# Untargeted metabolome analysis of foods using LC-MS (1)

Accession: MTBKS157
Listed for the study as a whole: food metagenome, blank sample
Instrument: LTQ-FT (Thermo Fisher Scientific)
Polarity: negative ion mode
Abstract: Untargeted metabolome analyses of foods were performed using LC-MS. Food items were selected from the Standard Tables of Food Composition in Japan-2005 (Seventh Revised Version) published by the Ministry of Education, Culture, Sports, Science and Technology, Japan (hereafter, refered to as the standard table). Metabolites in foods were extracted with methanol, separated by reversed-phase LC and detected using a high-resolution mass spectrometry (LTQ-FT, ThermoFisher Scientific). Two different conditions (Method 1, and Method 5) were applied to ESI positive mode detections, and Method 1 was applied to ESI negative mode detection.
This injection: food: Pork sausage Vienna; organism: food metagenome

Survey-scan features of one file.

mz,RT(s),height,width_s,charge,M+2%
677.028,806,5.3e4,11,-,-
747.095,806,5.2e4,11,-,-
612.651,806,5.0e4,11,-,-
516.976,806,5.0e4,11,-,-
562.076,806,5.0e4,11,-,-
1120.626,806,4.9e4,11,-,-
959.688,806,4.9e4,11,-,-
675.756,806,4.9e4,11,-,-
1124.129,806,4.8e4,11,-,-
673.226,806,4.7e4,11,-,-
560.325,806,4.6e4,13,-,-
627.156,806,4.5e4,13,-,-
561.199,806,4.3e4,11,-,-
1127.653,806,4.3e4,11,-,-
748.650,806,4.0e4,15,-,-
1122.375,806,3.8e4,11,-,-
795.184,806,3.8e4,9,1,-
610.571,806,3.6e4,11,-,-
401.095,806,3.5e4,5,-,-
575.148,808,2.2e5,9,1,-
664.117,808,1.7e5,15,1,-
465.103,808,1.3e5,17,1,31
603.143,808,1.2e5,9,1,-
681.175,808,9.6e4,7,-,-
571.131,808,8.5e4,13,1,28
709.170,808,6.0e4,7,-,-
413.095,808,4.6e4,7,-,-
633.131,808,4.5e4,7,-,-
303.050,808,4.3e4,11,-,-
558.169,820,3.9e4,16,1,-
632.204,827,9.1e4,21,1,4
470.152,827,7.7e4,21,1,-
794.257,827,7.1e4,21,1,8
279.060,827,3.6e4,17,1,-
593.194,849,7.2e4,94,1,4
431.141,849,4.6e4,148,-,-
539.138,861,1.4e5,189,1,-
755.246,865,7.1e4,54,-,-
701.191,867,2.5e5,54,-,-
377.086,867,1.0e5,189,1,2
601.139,867,3.8e4,148,1,-
541.136,867,3.8e4,189,1,-
703.188,870,6.9e4,49,-,-
763.191,870,4.7e4,52,1,-
759.150,872,3.9e4,50,1,65
702.194,874,5.7e4,52,-,-
864.248,886,5.1e4,53,-,-
863.244,893,1.6e5,53,-,-
865.240,893,4.4e4,48,-,-
1025.297,943,9.2e4,69,1,30
1035.326,946,5.6e4,67,1,14
873.273,1040,4.4e4,104,1,11
346.056,1092,1.1e5,21,1,-
711.219,1116,9.0e4,150,1,6
549.167,1116,8.1e4,186,1,-
347.040,1125,1.7e6,8,1,1
695.086,1125,5.7e5,8,1,-
689.156,1125,2.1e5,8,1,4
717.069,1125,1.1e5,8,1,-
851.209,1125,8.1e4,8,1,-
1013.262,1125,5.9e4,8,1,11
1043.135,1125,4.8e4,8,-,-
369.022,1125,4.6e4,8,-,-
654.124,1127,2.5e5,8,-,-
550.156,1127,5.8e4,6,-,-
306.077,1129,7.0e4,8,1,-
611.145,1131,1.6e5,8,1,-
383.114,1131,3.5e4,6,-,-
664.117,1133,1.7e5,10,1,4
335.065,1133,7.2e4,8,-,-
632.204,1133,6.9e4,8,1,-
470.152,1133,6.5e4,8,1,-
794.257,1133,3.7e4,8,1,-
720.221,1135,1.3e5,8,1,-
591.179,1137,4.1e5,8,1,-
627.156,1137,1.8e5,8,1,26
681.211,1137,6.6e4,8,1,-
558.169,1137,5.9e4,10,1,5
618.190,1141,6.0e4,13,1,-
429.126,1152,1.7e6,15,1,1
859.260,1152,8.4e5,11,1,7
465.103,1152,5.8e5,15,1,27
895.235,1152,5.2e5,11,1,23
519.158,1152,3.3e5,13,1,2
475.132,1152,3.1e5,13,1,1
905.265,1152,8.7e4,11,1,13
547.153,1152,8.4e4,13,1,-
1289.397,1152,7.5e4,8,1,20
957.237,1152,6.4e4,11,1,-
541.141,1152,6.1e4,13,1,-
807.220,1152,5.4e4,15,1,32
933.295,1152,4.3e4,15,1,14
917.218,1152,4.1e4,11,1,37
487.085,1152,4.1e4,24,1,30
527.104,1154,1.3e5,15,1,4
771.242,1154,1.0e5,13,1,9
881.242,1154,7.9e4,11,1,10
497.114,1154,5.4e4,15,1,-
711.220,1163,5.4e4,41,-,-
539.138,1166,5.6e4,43,1,-
377.086,1166,4.8e4,215,-,-
390.098,1170,5.6e4,13,1,5
268.077,1172,5.5e4,6,-,-
383.084,1174,4.3e4,8,1,-
609.190,1176,1.3e5,22,1,5
625.186,1176,7.8e4,15,1,-
818.245,1176,7.7e4,11,1,9
861.194,1176,6.7e4,17,1,27
586.142,1176,6.4e4,13,1,25
550.166,1176,6.0e4,13,1,-
933.296,1176,4.3e4,22,1,18
535.154,1179,1.7e6,13,1,2
803.234,1179,1.3e6,11,1,6
267.073,1179,1.2e6,9,1,1
571.131,1179,5.7e5,15,1,27
1071.317,1179,4.7e5,11,1,12
839.211,1179,2.1e5,15,1,28
581.160,1179,1.7e5,15,1,3
303.050,1179,1.5e5,20,1,31
557.136,1179,1.5e5,17,1,-
825.216,1179,1.3e5,15,1,7
633.131,1179,1.2e5,15,1,-
877.271,1179,8.8e4,15,1,12
1093.299,1179,8.3e4,11,1,11
771.242,1179,6.9e4,22,1,10
593.113,1179,6.9e4,20,1,30
1339.400,1179,5.8e4,11,1,24
1107.294,1179,5.7e4,15,1,33
901.212,1179,5.4e4,15,1,-
365.050,1179,3.9e4,22,1,-
1086.328,1179,3.5e4,11,1,-
267.073,1181,1.1e6,15,1,1
651.165,1181,9.6e4,15,1,-
1039.325,1181,5.1e4,17,1,14
383.085,1183,6.9e4,13,1,-
653.181,1185,7.5e4,14,1,6
385.100,1185,7.0e4,13,1,-
267.073,1187,5.1e5,9,-,-
621.188,1194,6.2e4,22,1,6
701.191,1220,3.9e4,154,-,-
549.167,1226,6.7e4,175,-,-
711.219,1237,6.2e4,178,-,-
275.115,1633,4.0e4,30,1,1
955.500,1807,3.7e4,26,1,13
784.148,1902,6.3e4,49,1,5
736.245,1917,5.3e4,15,1,5
784.148,1966,1.4e5,24,1,4
271.082,2148,5.6e4,20,1,-
341.109,2667,3.7e4,8,-,-
457.135,2676,4.1e4,20,1,2
805.874,2783,1.1e5,15,2,-
547.145,2895,5.4e4,15,1,3
359.125,2945,5.4e4,17,1,2
312.124,3350,5.0e5,20,1,1
514.284,3460,1.2e5,17,1,3
568.362,3563,8.2e4,559,-,-
464.182,3632,1.1e5,20,1,3
329.233,3697,6.7e4,28,1,2
464.182,3719,1.2e5,19,1,3
384.239,3721,7.0e4,19,1,-
448.307,3781,4.2e4,20,1,3
498.289,3984,4.4e4,21,1,3
1163.489,4103,3.0e5,17,1,29
498.289,4103,1.8e5,21,1,3
581.240,4106,4.4e5,24,1,5
1181.569,4106,6.6e4,19,1,26
599.319,4137,1.7e6,173,-,-
600.323,4147,4.9e5,162,1,-
581.240,4251,7.9e5,20,1,5
1163.488,4251,4.1e5,18,1,28
581.240,4334,6.8e5,24,1,5
1163.486,4334,6.6e5,16,1,28
628.014,4381,1.1e5,11,1,56
844.115,4381,8.9e4,11,1,24
252.074,4383,2.0e5,9,-,-
251.071,4389,2.8e6,26,1,1
1060.218,4389,5.6e4,24,1,27
252.075,4402,1.6e5,17,-,-
476.182,4405,3.6e4,26,1,-
251.071,4443,4.5e4,16,1,-
251.071,4463,3.4e4,25,-,-
498.262,4531,5.5e4,20,1,-
597.235,4621,5.4e4,23,1,5
581.240,4635,3.2e5,22,1,5
1163.490,4635,3.7e4,16,1,26
537.251,4638,6.2e4,22,1,5
490.130,4662,4.9e4,40,1,100
313.238,4683,8.2e4,22,1,2
490.130,4713,7.0e4,86,1,92
524.278,4727,5.5e4,18,1,3
313.238,4732,2.4e5,18,1,1
500.278,4743,1.1e6,21,1,2
303.233,4743,6.2e4,21,1,-
1001.564,4748,6.6e4,14,1,19
279.233,4750,3.5e4,10,1,-
977.564,4753,9.0e4,17,1,18
476.278,4757,7.9e5,24,1,2
953.564,4757,8.8e4,16,1,14
524.278,4791,7.6e4,19,1,3
500.278,4819,2.1e6,22,1,2
1001.561,4819,4.9e5,17,1,13
303.233,4819,5.0e4,24,1,4
977.563,4834,7.2e4,17,1,15
476.278,4846,1.7e6,24,1,2
953.562,4846,3.7e5,17,1,12
279.233,4846,4.2e4,24,1,-
526.294,4882,8.2e4,22,1,3
588.330,4896,6.3e4,39,1,4
490.130,4899,3.5e4,22,1,99
357.170,4934,6.0e5,20,1,2
526.293,4959,2.0e5,24,1,3
502.294,4975,5.5e4,22,1,3
564.330,4981,1.5e5,40,1,3
315.254,4994,1.4e5,19,1,1
588.330,4994,7.4e4,37,1,-
520.268,5026,4.3e4,35,1,3
490.130,5037,5.3e4,84,1,106
460.283,5063,4.4e5,24,1,2
502.294,5067,1.8e5,21,1,2
462.299,5070,4.6e4,24,1,2
564.330,5072,1.6e5,47,1,3
472.364,5092,6.8e4,29,1,4
588.330,5105,3.8e5,39,1,4
526.294,5105,5.4e4,23,1,3
502.294,5113,7.4e4,26,1,3
311.223,5133,1.8e5,23,1,1
452.278,5141,2.3e5,25,1,1
1083.664,5174,1.1e5,36,1,20
564.330,5176,1.6e6,46,1,4
504.310,5176,1.4e5,46,1,3
554.302,5176,8.7e4,51,1,3
478.294,5179,1.6e5,29,1,2
997.628,5179,5.3e4,29,1,14
544.269,5179,3.8e4,41,-,-
790.560,5183,6.1e4,29,1,11
490.130,5185,4.8e4,29,1,91
588.330,5220,4.4e5,40,1,3
528.309,5220,1.8e5,27,1,3
520.268,5230,1.2e5,48,1,2
295.228,5235,6.2e4,26,1,2
341.176,5294,6.3e4,23,1,3
478.293,5299,5.7e5,32,1,2
957.596,5299,5.2e4,22,1,13
997.627,5306,1.1e5,24,1,14
528.310,5318,2.6e5,28,1,3
1047.644,5318,8.4e4,23,1,17
554.302,5332,1.1e5,57,1,30
1073.637,5332,4.4e4,45,1,29
564.330,5335,1.9e6,52,1,4
1083.663,5335,2.2e5,37,1,19
504.310,5335,1.9e5,57,1,3
790.561,5340,4.5e4,22,1,12
816.575,5363,2.0e5,24,1,10
297.243,5366,2.5e5,22,1,1
297.243,5404,1.9e5,26,1,2
955.616,5406,3.5e4,43,1,19
408.276,5411,4.9e4,20,1,-
436.283,5427,2.6e6,44,1,1
873.571,5427,1.0e6,32,1,9
1310.867,5427,1.4e5,28,1,29
437.286,5438,3.9e5,17,1,-
619.288,5486,2.0e5,71,-,-
620.292,5495,5.8e4,71,-,-
438.299,5529,3.9e5,44,1,1
713.332,5571,2.3e5,19,1,9
519.239,5571,3.5e4,19,1,5
462.298,5618,1.8e6,50,1,2
925.603,5621,5.0e5,35,1,11
1388.915,5623,3.6e4,40,1,39
713.332,5659,1.1e5,18,1,8
297.244,5666,3.6e4,23,1,2
299.259,5722,6.0e4,76,1,1
410.291,5727,7.5e4,21,1,2
619.288,5751,2.4e5,277,1,-
299.259,5764,5.3e4,23,1,2
464.314,5784,2.5e5,78,1,2
462.299,5831,5.3e4,99,-,-
784.448,5914,4.0e4,112,1,67
444.312,5962,3.9e4,22,1,4
357.171,5990,4.1e4,27,1,-
299.259,6007,3.8e4,19,1,-
436.283,6010,7.4e4,120,1,-
713.333,6024,6.1e4,22,1,-
271.228,6024,3.5e4,17,1,-
338.270,6032,7.4e4,14,1,-
297.244,6063,7.3e4,17,1,-
443.242,6078,5.0e4,73,1,37
426.301,6090,4.7e4,11,1,-
407.265,6092,1.3e5,20,1,7
303.233,6092,5.9e4,13,1,-
687.578,6092,3.7e4,25,1,11
453.271,6094,1.2e5,22,1,6
352.286,6094,8.7e4,11,1,-
315.254,6101,6.1e4,32,1,-
253.254,6101,4.0e4,25,1,-
392.317,6103,3.5e4,14,1,-
443.242,6125,8.5e4,27,1,33
493.296,6135,3.5e4,14,1,-
453.271,6137,1.8e5,25,1,7
1069.497,6137,4.8e4,12,1,27
407.265,6139,1.8e5,18,1,6
687.578,6142,6.0e4,25,1,9
299.259,6151,1.2e5,30,1,2
412.289,6165,4.3e4,15,1,5
619.458,6178,1.0e5,15,1,7
443.242,6203,1.1e5,71,1,36
493.296,6203,3.9e4,18,1,5
677.550,6229,4.8e4,127,1,35
428.317,6244,5.1e4,18,1,-
493.296,6246,3.6e5,17,1,4
394.333,6264,4.8e4,18,1,2
493.296,6287,4.8e5,16,1,4
327.254,6291,5.3e4,16,1,-
